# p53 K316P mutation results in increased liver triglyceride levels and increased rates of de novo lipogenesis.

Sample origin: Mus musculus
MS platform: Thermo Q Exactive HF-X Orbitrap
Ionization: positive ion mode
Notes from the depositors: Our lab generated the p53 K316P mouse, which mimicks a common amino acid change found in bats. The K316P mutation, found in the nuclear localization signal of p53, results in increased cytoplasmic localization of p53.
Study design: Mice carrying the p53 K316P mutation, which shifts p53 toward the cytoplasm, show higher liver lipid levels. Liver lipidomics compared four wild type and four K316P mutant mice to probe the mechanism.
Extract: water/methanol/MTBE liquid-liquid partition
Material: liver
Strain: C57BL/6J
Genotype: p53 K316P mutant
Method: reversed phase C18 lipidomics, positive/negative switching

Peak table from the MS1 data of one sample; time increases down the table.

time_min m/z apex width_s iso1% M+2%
12.13 839.6408 4.9e7 7 54 21
12.13 764.5941 3.2e7 7 52 12
12.18 590.5876 5.2e7 7 42 10
12.18 630.5803 3.3e7 5 - -
12.20 592.6763 8.4e7 7 47 10
12.20 647.4597 5.1e7 5 48 11
12.20 671.5595 3.0e7 7 47 14
12.22 605.5512 3.4e7 9 42 11
12.25 820.6650 1.0e8 7 52 14
12.25 780.6724 8.9e7 5 52 15
12.25 645.5439 4.6e7 7 44 11
12.25 894.6941 4.3e7 7 55 19
12.25 618.6192 3.5e7 7 43 10
12.25 844.6802 3.0e7 8 54 15
12.25 798.6833 3.0e7 7 51 14
12.34 670.6113 1.2e8 12 47 -
12.36 630.6187 3.8e8 8 48 -
12.36 648.6295 5.1e7 8 45 -
12.36 870.6952 5.1e7 7 57 15
12.36 612.6083 4.1e7 8 50 -
12.38 815.7004 5.3e9 7 53 15
12.38 837.6821 4.6e8 8 54 15
12.38 1630.3937 4.5e8 5 107 60
12.38 853.6558 6.7e7 7 53 21
12.38 1652.3758 6.6e7 5 132 63
12.38 797.6898 4.3e7 7 - -
12.38 778.6091 3.9e7 8 50 13
12.43 814.6715 1.6e8 7 - -
12.45 604.6032 9.0e8 5 45 10
12.45 644.5958 2.6e8 5 45 10
12.45 264.2688 1.5e8 7 20 2
12.45 622.6139 1.3e8 5 42 11
12.45 1266.2034 9.3e7 5 89 39
12.45 586.5927 9.3e7 5 46 11
12.45 1292.2183 3.2e7 7 91 39
12.49 794.6875 2.5e8 7 53 15
12.49 834.6799 2.1e8 7 54 16
12.49 632.6340 1.0e8 7 46 11
12.49 812.6984 8.5e7 7 54 -
12.58 269.2265 1.3e9 7 22 2
12.58 213.1640 6.1e7 7 13 -
12.61 646.6116 2.8e7 4 39 -
12.63 829.7168 1.1e8 7 53 15
12.70 618.6195 2.1e8 5 45 10
12.70 658.6120 1.2e8 7 45 10
12.70 636.6300 2.8e7 5 46 11
12.86 890.7242 7.2e7 22 62 -
12.86 843.7327 3.7e7 7 56 12
12.88 795.6298 9.5e8 5 61 19
12.88 817.6112 2.8e8 5 61 19
12.88 812.6558 2.6e8 5 60 18
12.88 940.7402 7.8e7 7 73 -
12.88 833.5853 5.0e7 5 61 22
12.88 713.5508 3.2e7 5 57 -
12.88 645.4885 2.8e7 5 46 -
12.93 632.6344 9.7e8 5 46 11
12.93 672.6268 2.1e8 7 47 11
12.93 650.6448 1.3e8 7 47 10
12.93 264.2687 1.1e8 5 20 -
12.93 614.6238 1.0e8 5 48 11
12.93 1322.2652 5.2e7 5 88 41
13.00 921.6950 6.5e7 11 63 -
13.02 916.7395 3.0e8 14 65 -
13.02 966.7555 2.1e8 7 69 -
13.02 971.7108 3.4e7 7 66 26
13.04 1447.9656 1.3e8 8 91 -
13.04 1464.9921 5.2e7 8 87 -
13.04 1469.9460 2.8e7 7 87 97
13.09 1497.9807 1.2e8 7 96 46
13.09 571.4725 5.0e7 10 42 -
13.09 1515.0076 5.0e7 5 95 47
13.09 652.6604 3.2e7 5 46 -
13.13 892.7390 6.7e8 23 62 -
13.13 597.4879 2.5e8 10 43 -
13.13 897.6944 1.1e8 10 61 -
13.13 647.5036 9.9e7 11 42 -
13.13 875.7116 7.6e7 23 63 -
13.13 595.4724 7.4e7 11 43 -
13.13 645.4879 4.1e7 8 44 -
13.13 871.6790 3.9e7 10 66 26
13.13 913.6683 3.2e7 10 59 27
13.15 942.7549 9.2e8 8 68 -
13.15 992.7706 2.7e8 7 69 -
13.15 866.7233 2.2e8 18 62 -
13.15 269.2264 1.6e8 5 22 3
13.15 947.7102 1.3e8 7 67 23
13.15 925.7282 6.2e7 8 71 -
13.15 963.6839 4.2e7 8 68 30
13.15 242.2843 3.7e7 184 - -
13.15 997.7260 3.2e7 5 75 22
13.18 840.7077 6.6e7 18 61 -
13.18 1500.9959 3.5e7 11 49 14
13.20 1474.9804 1.0e8 9 - -
13.20 623.5034 1.0e8 8 48 -
13.20 1491.0082 4.7e7 7 94 -
13.22 1423.9647 3.0e8 7 87 40
13.22 1440.9916 1.2e8 7 87 40
13.22 1445.9463 7.7e7 5 87 -
13.22 1397.9491 3.2e7 7 85 41
13.27 599.5033 2.2e9 8 42 10
13.27 1449.9810 1.6e9 8 91 44
13.27 1467.0067 6.1e8 8 89 43
13.27 1471.9613 2.9e8 8 88 51
13.27 764.6763 4.1e7 7 54 14
13.27 880.7390 3.5e7 9 58 -
13.27 790.6918 3.2e7 12 63 22
13.31 994.7856 1.1e8 7 72 28
13.33 918.7546 1.5e9 16 66 -
13.33 968.7702 4.4e8 7 69 -
13.33 621.4878 1.2e8 9 45 -
13.33 901.7263 1.1e8 16 67 -
13.33 816.7073 1.0e8 8 58 17
13.36 1475.9956 2.3e8 8 92 47
13.36 625.5191 1.5e8 8 47 -
13.36 1493.0225 9.5e7 7 94 41
13.36 1497.9774 4.6e7 7 78 89
13.38 842.7233 4.8e8 7 57 18
13.38 545.4567 4.6e7 9 39 -
13.38 825.6968 4.1e7 7 55 16
13.38 847.6793 3.2e7 8 53 -
13.40 868.7390 1.9e9 9 61 -
13.40 571.4723 2.5e8 8 40 -
13.40 851.7124 1.7e8 9 64 -
13.40 873.6941 1.2e8 8 61 -
13.40 547.4725 7.6e7 8 - -
13.40 889.6686 3.1e7 7 65 29
13.42 923.7102 9.0e7 14 70 -
13.45 894.7546 3.6e9 8 63 -
13.45 597.4879 7.1e8 8 43 -
13.45 877.7279 3.8e8 8 66 21
13.45 899.7099 2.1e8 7 65 -
13.45 964.8337 3.9e7 8 69 -
13.45 978.8489 3.0e7 8 70 -
13.47 944.7704 2.0e9 8 66 -
13.47 647.5034 1.5e8 10 54 -
13.47 927.7434 1.3e8 8 65 -
13.47 949.7257 1.3e8 7 70 -
13.47 915.6842 4.3e7 8 60 -
13.51 994.7859 1.2e8 7 72 -
13.51 645.4877 4.2e7 8 49 -
13.51 1443.0071 3.0e7 9 80 33
13.54 968.7705 5.3e8 7 68 -
13.54 970.7840 3.9e8 7 - -
13.54 1425.9802 8.2e7 9 87 42
13.56 1451.9968 5.6e8 8 90 42
13.56 1469.0234 2.1e8 8 93 44
13.56 602.5229 1.9e8 8 23 -
13.56 595.4724 1.1e8 8 44 -
13.56 1473.9781 8.2e7 9 93 -
13.58 627.5352 7.6e7 8 45 9
13.60 882.7551 1.7e8 8 55 18
13.60 1478.0122 1.2e8 8 97 52
13.60 649.5194 1.0e8 9 46 22
13.60 856.7394 7.7e7 11 68 24
13.60 929.7585 7.1e7 8 67 -
13.60 1495.0398 4.6e7 8 98 51
13.63 623.5037 2.3e8 12 48 -
13.63 906.7550 1.0e8 5 62 -
13.63 996.8009 9.3e7 11 76 -
13.63 932.7707 7.3e7 7 58 25
13.63 949.7968 4.5e7 8 - -
13.63 951.7397 4.0e7 18 62 -
13.65 920.7708 2.9e9 8 64 22
13.65 925.7262 1.6e8 8 63 -
13.65 904.7476 1.2e8 10 - -
13.65 740.6765 1.1e8 5 49 -
13.65 495.4412 9.7e7 5 39 -
13.65 792.7081 5.9e7 7 53 14
13.65 941.7007 3.7e7 7 69 30
13.65 990.8502 3.0e7 7 63 26
13.67 818.7237 3.8e8 7 58 16
13.67 971.7899 3.0e8 7 72 -
13.67 521.4571 6.3e7 5 34 -
13.67 953.7579 2.9e7 15 61 -
13.69 547.4726 3.2e8 8 36 -
13.69 621.4880 1.3e8 5 43 -
13.69 849.6949 7.5e7 8 52 -
13.72 870.7552 4.7e9 15 62 20
13.72 844.7395 1.5e9 9 60 18
13.72 573.4882 1.2e9 8 41 -
13.72 875.7105 2.0e8 8 59 -
13.72 827.7132 8.9e7 9 55 19
13.72 874.7686 3.7e7 15 - -
13.72 940.8351 3.4e7 16 61 -
13.72 891.6851 2.9e7 16 71 -
13.76 599.5039 1.6e9 9 43 -
13.76 571.4727 1.4e8 7 42 -
13.78 896.7707 5.3e9 8 64 -
13.78 879.7440 4.9e8 8 63 -
13.81 946.7864 1.7e9 8 67 -
13.81 597.4883 6.2e8 9 43 -
13.81 853.7287 4.0e8 15 61 19
13.81 929.7585 1.1e8 9 57 -
13.83 920.7709 5.0e9 7 66 -
13.83 903.7433 3.8e8 8 64 -
13.83 647.5038 2.4e8 7 46 -
13.85 925.7261 1.1e8 8 77 -
13.87 1454.0130 5.9e7 10 78 44
13.90 832.7391 6.2e7 5 62 21
13.92 858.7550 4.1e8 5 56 17
13.92 884.7710 3.9e8 7 65 21
13.92 651.5345 8.2e7 7 47 15
13.92 561.4882 7.9e7 7 38 -
13.92 587.5038 7.5e7 7 43 17
13.94 948.8010 9.7e8 12 68 24
13.94 931.7746 1.0e8 11 72 -
13.94 998.8177 5.4e7 9 67 -
13.94 953.7569 4.8e7 9 63 -
13.94 585.4883 2.8e7 5 39 -
13.96 922.7861 4.7e9 8 66 23
13.96 905.7594 4.6e8 7 66 23
13.96 625.5193 2.6e8 8 47 -
13.96 649.5194 2.1e8 7 41 -
13.96 927.7415 1.9e8 8 71 -
13.96 934.7870 4.7e7 11 54 -
13.96 992.8648 3.3e7 7 70 -
13.96 943.7160 3.1e7 7 76 28
13.99 623.5038 3.5e8 7 47 -
13.99 901.7257 2.3e8 9 62 -
13.99 966.8490 3.6e7 11 - -
13.99 917.6990 3.4e7 9 51 -
14.01 974.8165 2.2e8 11 72 27
14.01 521.4572 3.4e7 7 40 -
14.03 820.7390 3.8e8 7 56 18
14.03 547.4723 2.2e8 7 38 -
14.03 851.7088 8.8e7 7 69 -
14.03 794.7232 3.9e7 5 - -
14.05 846.7547 4.6e9 5 59 18
14.05 573.4879 1.2e9 5 41 -
14.05 549.4881 6.2e8 7 35 9
14.05 829.7282 1.0e8 5 53 19
14.05 1701.4907 4.4e7 8 125 67
14.08 601.5191 1.7e9 8 45 -
14.10 872.7708 1.3e10 8 63 20
14.10 898.7861 5.9e9 11 61 -
14.10 575.5035 2.8e9 10 38 -
14.10 599.5038 2.1e9 8 42 -
14.10 855.7441 9.6e8 7 59 21
14.10 881.7594 4.2e8 12 65 -
14.10 1727.5075 8.3e7 8 123 72
14.10 1753.5250 5.2e7 10 105 83
14.10 837.7320 4.3e7 10 64 24
14.12 877.7257 1.8e8 16 55 -
14.12 942.8512 3.9e7 14 70 -
14.17 922.7867 2.5e9 7 66 -
14.17 905.7586 2.0e8 8 69 -
14.17 649.5196 1.4e8 7 47 -
14.17 623.5040 1.2e8 7 41 -
14.19 927.7428 5.7e7 8 - -
14.21 893.6990 3.0e7 16 - -
14.24 950.8171 1.1e9 10 66 23
14.24 860.7708 8.6e8 7 59 19
14.24 886.7862 5.8e8 8 64 21
14.24 587.5037 1.4e8 7 44 -
14.24 563.5041 1.1e8 7 43 -
14.24 933.7904 1.0e8 11 69 23
14.24 834.7552 9.8e7 8 57 20
14.24 589.5195 8.5e7 8 45 14
14.24 561.4881 8.5e7 7 36 -
14.24 865.7266 3.8e7 5 59 -
14.26 924.8016 3.8e9 10 64 -
14.26 907.7749 4.3e8 8 65 21
14.26 651.5350 2.6e8 8 44 21
14.26 929.7569 2.0e8 10 69 -
14.26 912.8021 1.1e8 8 69 24
14.26 955.7721 5.3e7 10 60 29
14.26 1000.8341 3.2e7 10 58 -
14.26 994.8802 3.0e7 7 61 -
14.26 945.7293 3.0e7 8 60 27
14.26 869.7602 2.9e7 8 - -
14.28 625.5194 3.7e8 12 48 -
14.30 903.7415 2.1e8 11 63 -
14.30 976.8328 2.0e8 11 71 28
14.30 968.8662 3.4e7 5 66 -
14.30 982.8806 2.9e7 5 68 -
14.33 936.8007 3.2e7 11 69 -
14.33 677.5506 3.0e7 10 - -
14.35 549.4880 5.2e8 7 37 -
14.35 853.7252 6.7e7 5 65 -
14.37 848.7703 2.4e9 11 59 18
14.37 603.5342 1.1e9 11 41 -
14.37 822.7548 2.1e8 7 57 16
14.37 1784.5728 2.8e7 12 - -
14.40 900.8014 5.9e9 12 65 21
14.40 601.5193 3.3e9 10 43 -
14.40 1757.5541 7.8e7 8 124 70
14.42 874.7863 1.5e10 8 62 19
14.42 575.5036 2.6e9 11 41 -
14.42 577.5190 2.0e9 12 44 9
14.42 857.7594 3.3e8 10 66 20
14.42 1731.5399 2.0e8 8 121 70
14.42 1705.5247 7.5e7 8 114 79
14.42 944.8651 5.4e7 16 53 -
14.42 839.7511 4.2e7 8 60 -
14.42 958.8765 3.0e7 18 95 -
14.44 551.5038 2.8e8 7 32 8
14.46 883.7744 2.1e8 14 63 -
14.46 599.5034 1.1e8 14 - -
14.49 627.5349 2.9e8 12 46 -
14.51 895.7157 3.0e7 18 86 -
14.53 926.8172 1.8e9 12 65 -
14.53 909.7895 1.9e8 11 63 -
14.53 653.5504 1.6e8 8 50 -
14.55 862.7862 7.0e8 7 61 18
14.55 879.7413 2.2e8 19 62 -
14.55 563.5036 1.7e8 7 41 -
14.55 935.8057 7.1e7 9 79 28
14.55 617.5507 3.5e7 8 42 -
14.55 679.5655 3.0e7 9 50 28
14.58 888.8016 1.0e9 7 62 21
14.58 589.5193 2.5e8 7 40 -
14.58 914.8171 2.2e8 8 69 27
14.58 591.5349 1.4e8 7 48 9
14.58 836.7705 1.2e8 5 55 16
14.58 615.5348 9.0e7 7 42 -
14.58 906.7600 7.8e7 12 - -
14.58 893.7571 7.6e7 7 76 24
14.58 867.7412 4.7e7 8 66 23
14.58 868.8475 3.9e7 8 57 22
14.60 952.8327 7.3e8 9 67 -
14.60 978.8484 1.6e8 11 69 26
14.60 957.7881 5.9e7 8 81 35
14.60 565.5195 3.4e7 8 42 -
14.60 940.8317 3.1e7 8 78 -
14.60 1004.8644 2.9e7 9 68 30
14.60 896.7703 2.8e7 12 - -
14.62 369.3517 3.9e8 5 26 -
14.62 931.7728 1.7e8 9 59 25
14.62 625.5193 6.7e7 7 51 -
14.62 1053.9298 3.6e7 5 - -
14.62 842.8321 3.4e7 5 - -
14.64 761.7380 1.2e8 5 55 -
14.64 778.7653 3.6e7 5 - -
14.69 902.8176 4.4e9 12 64 21
14.69 1761.5880 1.0e8 9 106 71
14.69 885.7908 8.5e7 12 67 24
14.69 1787.6039 2.9e7 10 104 57
14.71 876.8022 1.2e10 9 63 20
14.71 577.5195 4.8e9 9 41 9
14.71 603.5351 4.0e9 9 43 12
14.71 629.5508 3.5e8 12 47 -
14.71 1735.5718 2.0e8 8 122 75
14.71 859.7750 1.4e8 8 55 21
14.73 850.7866 2.0e9 8 60 17
14.73 1709.5574 8.7e7 6 127 88
14.75 551.5039 4.6e8 9 38 8
14.77 824.7710 1.3e8 6 57 20
14.77 580.5342 7.6e7 10 21 -
14.79 928.8324 9.8e8 16 64 -
14.79 855.7425 6.7e7 14 58 -
14.79 978.8497 5.5e7 8 75 -
14.79 911.8047 5.5e7 16 - -
14.79 599.5039 4.4e7 18 - -
14.82 881.7572 3.1e8 19 60 -
14.82 907.7728 1.6e8 12 62 -
14.82 627.5350 5.3e7 15 51 -
14.82 946.8798 4.7e7 19 69 -
14.82 655.5668 3.5e7 11 57 -
14.82 1740.5228 3.2e7 12 119 76
14.84 954.8487 2.9e8 14 70 -
14.84 933.7883 6.6e7 9 69 -
14.84 897.7305 4.5e7 19 55 23
14.84 960.8950 3.9e7 15 63 -
14.86 617.5509 1.5e8 7 45 -
14.86 942.8493 5.2e7 10 68 -
14.89 890.8178 7.4e8 7 65 21
14.89 916.8334 2.8e8 8 68 26
14.89 591.5352 2.6e8 7 40 11
14.89 864.8022 2.5e8 7 62 19
14.89 872.7709 8.9e7 51 60 -
14.89 895.7726 8.8e7 7 82 35
14.89 898.7855 5.6e7 16 59 -
14.89 565.5198 5.0e7 7 36 9
14.89 922.7876 3.8e7 11 - -
14.89 921.7875 3.6e7 8 - -
14.89 870.7569 3.2e7 10 34 -
14.89 1006.8797 2.8e7 12 81 -
14.91 980.8646 1.2e8 12 65 -
14.91 619.5660 3.1e7 8 44 -
14.91 1081.9627 2.9e7 7 65 -
14.93 879.7414 4.5e7 12 59 -
14.93 870.8639 4.4e7 5 65 23
14.93 959.8046 3.6e7 11 63 -
14.98 369.3517 5.4e8 7 30 5
14.98 935.8040 2.3e8 11 61 23
14.98 1319.2354 8.3e7 5 108 53
14.98 673.5897 6.0e7 5 44 -
14.98 763.7538 5.4e7 7 56 14
14.98 961.8195 4.6e7 13 60 -
14.98 1019.9514 4.1e7 5 76 -
14.98 668.6337 3.3e7 5 53 -
15.00 930.8485 2.2e9 9 65 22
15.00 631.5661 1.2e9 8 45 16
15.00 956.8637 4.6e8 11 68 27
15.00 657.5817 1.5e8 7 47 -
15.00 659.5967 7.0e7 8 40 -
15.00 925.7621 4.3e7 12 71 31
15.00 913.8211 3.1e7 11 88 -
15.02 904.8331 4.6e9 9 63 21
15.02 909.7882 3.6e8 12 65 21
